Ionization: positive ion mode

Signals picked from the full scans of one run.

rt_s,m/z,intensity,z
1063,700.667,2.5e1,-
1063,696.660,2.1e1,-
1063,542.555,1.9e1,-
1063,557.483,1.8e1,-
1063,492.454,1.4e1,-
1063,446.896,1.3e1,-
1063,678.676,3.6e1,-
1063,561.519,3.3e1,-
1063,657.598,1.9e1,-
1063,500.525,1.5e1,-
1063,102.134,1.2e1,-
1064,581.573,3.8e1,-
1064,553.547,2.7e1,-
1064,572.523,2.5e1,-
1064,701.638,1.7e1,-
1064,569.485,1.5e1,-
1064,649.630,4.3e1,-
1064,562.535,3.8e1,-
1064,129.992,3.3e1,-
1064,547.503,2.8e1,-
1064,523.509,2.7e1,-
1064,734.774,2.5e1,-
1064,673.889,2.2e1,-
1064,691.667,2.0e1,-
1065,674.655,4.2e1,-
1065,595.591,3.2e1,-
1065,642.601,2.7e1,-
1065,710.681,1.4e1,-
1065,588.543,3.8e1,-
1065,511.489,1.8e1,-
1066,539.534,3.7e1,-
1066,563.518,2.9e1,-
1066,546.504,2.8e1,-
1066,537.507,2.6e1,-
1066,561.501,2.5e1,-
1066,525.505,2.1e1,-
1066,543.459,1.2e1,-
1066,601.547,3.4e1,-
1066,690.693,3.1e1,-
1066,628.578,2.8e1,-
1066,530.847,2.0e1,-
1069,665.687,3.6e1,-
1069,439.806,3.5e1,-
1069,456.820,3.2e1,-
1069,422.806,3.2e1,-
1069,181.990,3.1e1,-
1070,424.778,3.0e1,-
1070,195.996,2.6e1,-
1071,127.971,1.8e1,-
1071,425.769,3.3e1,-
1072,171.994,2.8e1,-
1072,341.819,2.1e1,-
1072,229.865,1.8e1,-
1073,348.788,1.7e1,-
1073,455.767,1.3e1,-
1073,102.092,1.1e1,-
1074,225.895,9.8e0,-
1074,420.793,3.1e1,-
1074,557.692,1.0e1,-
1074,365.787,9.1e0,-
1075,271.896,3.0e1,-
1075,398.767,2.2e1,-
1075,422.793,1.6e1,-
1075,183.986,3.5e1,-
1075,434.715,2.1e1,-
1076,110.521,3.7e1,-
1076,153.962,3.0e1,-
1076,127.458,1.7e1,-
1076,153.004,2.3e1,-
1076,262.864,2.1e1,-
1076,117.935,1.3e1,-
1076,122.965,9.3e0,-
1077,156.972,3.3e1,-
1077,136.464,1.4e1,-
1077,103.961,1.0e1,-
1077,112.518,9.1e0,-
1077,144.987,4.1e1,-
1077,256.892,2.9e1,-
1077,129.962,2.2e1,-
1077,102.013,9.1e0,-
1078,100.513,2.1e1,-
1078,247.869,1.8e1,-
1078,178.993,1.1e1,-
1078,206.437,1.1e1,-
1078,217.853,1.1e1,-
1079,494.811,3.3e1,-
1079,597.657,2.3e1,-
1079,302.898,1.3e1,-
1079,105.965,1.1e1,-
1079,156.009,4.0e1,-
1079,480.732,3.3e1,-
1080,183.990,3.6e1,-
1080,276.895,2.8e1,-
1080,117.938,2.5e1,-
1080,180.991,2.4e1,-
1080,512.835,2.8e1,-
1080,109.023,2.3e1,-
1081,131.978,1.7e1,-
1081,254.862,1.4e1,-
1081,129.952,1.3e1,-
